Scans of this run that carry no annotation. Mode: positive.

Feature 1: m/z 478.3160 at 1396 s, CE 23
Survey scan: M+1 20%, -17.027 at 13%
58.0033=100; 77.0305=79; 90.0757=75; 110.8444=99; 148.9702=100; 200.0610=91; 431.8182=86

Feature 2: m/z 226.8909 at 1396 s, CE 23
51.3938=48; 51.4170=52; 59.2690=48; 71.2837=49; 79.6978=49; 97.7892=51; 112.4030=46; 137.7646=49; 215.4820=49; 226.8910=100

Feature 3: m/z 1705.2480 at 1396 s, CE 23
185.9792=88; 256.6337=76; 274.7428=92; 367.1159=73; 404.2783=100; 483.3553=74; 501.0669=82; 691.8099=83

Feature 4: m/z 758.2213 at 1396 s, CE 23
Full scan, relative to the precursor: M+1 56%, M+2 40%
80.9478=6; 149.0451=20; 167.0552=5; 201.0863=6; 221.0848=23; 225.0434=12; 228.9709=6; 239.0952=19; 281.0508=47; 295.1033=11; 299.0614=100; 299.0817=7; 341.0180=20; 355.0693=55; 359.0289=41; 387.9853=5; 392.6937=5; 415.0373=44; 429.0885=67; 503.1069=73; 511.8784=6; 666.6593=6

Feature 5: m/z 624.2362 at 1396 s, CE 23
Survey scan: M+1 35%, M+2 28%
115.1412=76; 180.9224=70; 228.9613=100; 424.0045=68; 520.5516=61

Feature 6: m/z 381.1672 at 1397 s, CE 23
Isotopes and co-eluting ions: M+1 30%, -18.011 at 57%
51.6015=6; 55.9381=6; 69.8768=5; 87.5599=6; 124.5380=6; 128.6630=6; 133.6276=6; 223.4579=5; 381.1667=100

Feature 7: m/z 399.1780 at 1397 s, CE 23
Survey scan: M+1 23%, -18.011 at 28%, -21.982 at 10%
68.0868=2; 96.0313=2; 173.9284=2; 324.7696=2; 342.2106=2; 362.9279=2; 399.1774=100

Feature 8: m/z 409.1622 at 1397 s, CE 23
67.9765=34; 94.0792=34; 166.9583=40; 211.2528=36; 228.9611=40; 318.7920=39; 409.1625=100

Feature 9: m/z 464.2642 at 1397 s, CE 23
53.8182=52; 55.8822=54; 57.5956=51; 66.4484=62; 73.1977=52; 76.1501=51; 87.2839=55; 96.4499=56; 113.3483=58; 123.4608=60; 186.7498=55; 202.0895=100

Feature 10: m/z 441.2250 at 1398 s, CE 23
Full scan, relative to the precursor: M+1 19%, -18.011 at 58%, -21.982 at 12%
74.9092=4; 83.0121=3; 228.9654=5; 356.7862=4; 441.2244=100

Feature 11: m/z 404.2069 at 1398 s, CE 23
147.9817=61; 174.8419=72; 202.0658=100; 202.0892=94; 282.7650=56

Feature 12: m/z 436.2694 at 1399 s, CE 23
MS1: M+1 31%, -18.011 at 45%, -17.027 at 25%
100.0228=86; 111.0672=83; 157.9137=100; 176.7838=90

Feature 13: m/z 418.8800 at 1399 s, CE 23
110.0164=65; 174.0912=52; 226.1638=67; 228.9596=100; 228.9715=88; 407.2301=68

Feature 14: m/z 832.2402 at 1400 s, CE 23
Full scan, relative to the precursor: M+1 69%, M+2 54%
128.0801=7; 149.0455=8; 221.0846=15; 228.9623=10; 239.0952=10; 266.8464=8; 281.0509=16; 297.3575=8; 299.0627=25; 336.3153=8; 355.0697=100; 359.0283=13; 390.9485=7; 396.9527=7; 401.3042=8; 415.0361=12; 466.1376=8; 503.1069=11; 562.0385=8; 642.1064=8

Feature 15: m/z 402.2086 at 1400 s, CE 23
57.0781=91; 112.0683=84; 300.1270=100; 387.9131=81; 389.7246=86

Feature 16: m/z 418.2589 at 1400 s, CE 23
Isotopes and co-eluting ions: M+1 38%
83.4691=79; 100.0030=72; 103.0562=72; 103.1560=84; 140.8271=100; 181.7398=70; 182.5630=75; 198.6630=80

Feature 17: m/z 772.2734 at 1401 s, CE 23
223.1804=100; 312.8723=84; 511.7596=91; 650.9117=95; 696.2255=81

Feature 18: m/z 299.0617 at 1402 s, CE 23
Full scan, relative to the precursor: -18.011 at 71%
183.8616=51; 194.1497=62; 202.0895=100; 288.2533=53

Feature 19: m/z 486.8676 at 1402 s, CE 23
202.0892=100; 264.9055=57; 342.2200=56; 406.3560=56

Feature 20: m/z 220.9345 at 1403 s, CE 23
73.9375=14; 90.9767=100; 92.9813=15

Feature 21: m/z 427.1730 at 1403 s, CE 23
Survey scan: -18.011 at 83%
214.1965=14; 218.1549=17; 394.0163=14; 427.1725=100

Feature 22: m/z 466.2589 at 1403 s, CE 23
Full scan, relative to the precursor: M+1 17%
110.9378=25; 125.0686=29; 148.0001=25; 151.0990=22; 172.0632=25; 228.9615=100; 239.8915=24; 374.3503=22; 437.4476=25

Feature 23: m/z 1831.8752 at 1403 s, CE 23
156.8605=75; 202.0892=100; 208.6203=59; 227.3994=69; 228.9661=96; 257.9796=82; 496.4518=70; 501.7526=90; 648.3746=63; 1413.9385=75; 1553.3290=76

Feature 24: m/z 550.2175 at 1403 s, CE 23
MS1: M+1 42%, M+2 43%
83.0312=88; 129.0583=89; 327.9735=79; 513.9070=100

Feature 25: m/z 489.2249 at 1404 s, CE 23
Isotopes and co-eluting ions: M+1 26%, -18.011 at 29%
96.8701=5; 139.0904=5; 380.1044=5; 489.2253=100

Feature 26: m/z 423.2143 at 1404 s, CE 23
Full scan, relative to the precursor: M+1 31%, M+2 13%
73.9483=5; 196.2533=5; 310.0842=6; 352.3888=5; 423.2139=100

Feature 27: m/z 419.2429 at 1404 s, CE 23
85.9703=100; 108.9116=84; 159.1743=81; 173.1374=90; 232.8122=82; 256.2385=92

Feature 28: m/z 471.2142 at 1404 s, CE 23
86.8820=20; 117.8381=24; 128.0723=22; 202.0893=44; 471.2138=100

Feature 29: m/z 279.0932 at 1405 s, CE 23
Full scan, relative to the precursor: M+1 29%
54.0102=4; 80.1088=6; 202.0893=8; 279.0932=100

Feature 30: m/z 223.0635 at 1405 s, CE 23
59.9007=18; 75.9425=22; 76.9464=22; 91.9728=21; 197.8792=21; 207.0327=24; 223.0639=100

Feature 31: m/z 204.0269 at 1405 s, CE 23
46.0286=14; 63.0297=15; 119.9417=14; 136.8455=15; 204.0272=100

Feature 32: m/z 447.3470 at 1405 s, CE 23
64.9494=92; 78.2557=86; 89.1330=87; 104.3265=96; 117.3535=97; 130.2077=88; 295.1019=100; 444.8260=95

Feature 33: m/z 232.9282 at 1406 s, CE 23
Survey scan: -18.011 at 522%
53.0401=100; 61.0242=100

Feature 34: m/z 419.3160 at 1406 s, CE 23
69.2067=51; 87.4718=57; 88.0847=60; 103.7728=55; 108.8767=53; 202.0893=100

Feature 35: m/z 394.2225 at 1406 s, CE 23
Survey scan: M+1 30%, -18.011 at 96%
52.9985=57; 88.9781=69; 202.0893=100; 228.9698=67

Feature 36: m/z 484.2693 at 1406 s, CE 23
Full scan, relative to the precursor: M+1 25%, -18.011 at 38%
57.9937=36; 77.8756=33; 162.9930=33; 202.0893=61; 211.0860=36; 228.9696=43; 331.0056=39; 449.5047=36; 484.2746=100

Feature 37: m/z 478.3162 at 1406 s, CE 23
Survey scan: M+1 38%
51.2301=93; 54.7498=92; 58.5397=90; 58.8322=85; 66.2552=85; 90.0547=97; 109.6666=100; 115.2564=83; 156.5900=92; 190.9826=86

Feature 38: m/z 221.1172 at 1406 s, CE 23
63.9646=5; 66.9260=5; 90.9768=23; 138.1090=6; 200.2397=7; 215.7655=6; 221.1172=100

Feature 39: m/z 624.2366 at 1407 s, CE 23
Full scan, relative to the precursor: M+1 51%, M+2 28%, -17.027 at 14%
87.9820=67; 228.9623=100; 357.1624=73; 396.4162=74; 397.9557=71

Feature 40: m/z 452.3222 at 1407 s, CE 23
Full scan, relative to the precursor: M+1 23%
50.4883=36; 87.4841=33; 99.1553=29; 150.5321=31; 159.4320=32; 160.9308=31; 228.9595=100; 235.6110=33; 253.1140=34

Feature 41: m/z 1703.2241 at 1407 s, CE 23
154.0529=88; 234.5744=87; 373.9322=82; 426.4321=89; 440.2433=81; 782.9911=98; 788.6266=85; 1077.3687=100

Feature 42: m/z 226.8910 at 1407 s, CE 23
71.9121=18; 100.9876=17; 202.0776=100; 217.9841=21; 219.0127=20

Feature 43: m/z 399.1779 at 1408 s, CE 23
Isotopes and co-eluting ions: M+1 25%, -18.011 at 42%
103.0169=2; 114.1459=2; 202.0777=9; 228.9652=4; 346.1538=2; 388.2244=2; 399.1777=100

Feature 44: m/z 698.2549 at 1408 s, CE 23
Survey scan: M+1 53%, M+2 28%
84.0217=15; 92.9048=15; 202.0780=100; 203.0820=19; 243.9328=16

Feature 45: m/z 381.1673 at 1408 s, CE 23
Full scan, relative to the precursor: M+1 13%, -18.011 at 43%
88.9782=5; 202.0780=32; 273.8419=5; 381.1672=100

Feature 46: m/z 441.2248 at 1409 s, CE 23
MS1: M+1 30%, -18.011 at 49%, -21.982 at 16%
178.0006=3; 202.0776=15; 202.8401=3; 228.9641=3; 441.2245=100

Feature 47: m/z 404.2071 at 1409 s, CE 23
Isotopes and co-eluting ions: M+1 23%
56.9263=21; 59.9171=25; 66.9436=28; 102.9642=28; 122.0995=23; 180.9627=23; 202.0780=100; 203.0817=42; 246.7233=25; 276.8061=26

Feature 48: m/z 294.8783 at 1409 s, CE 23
153.9712=19; 164.9207=31; 202.0775=100; 289.0441=17

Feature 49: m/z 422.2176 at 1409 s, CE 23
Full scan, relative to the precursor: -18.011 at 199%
84.9981=18; 202.0779=100; 310.9544=20; 340.6721=21

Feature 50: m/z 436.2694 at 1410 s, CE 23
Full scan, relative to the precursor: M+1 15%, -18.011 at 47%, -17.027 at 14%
95.9310=19; 202.0778=100; 203.0811=23; 248.9167=25

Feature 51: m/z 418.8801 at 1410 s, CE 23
58.9870=21; 107.8805=18; 133.1699=18; 202.0669=19; 202.0773=100; 257.9875=23; 267.1435=20; 348.2629=19

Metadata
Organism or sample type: Homo sapiens
Mass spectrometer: Thermo Orbitrap Exploris 240
Strain: HFF-hTERT fibroblasts
Time: 48 hours post infection
Material: cultured fibroblast cells
Treatment: mock infection
This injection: infection status: Uninfected
Dataset: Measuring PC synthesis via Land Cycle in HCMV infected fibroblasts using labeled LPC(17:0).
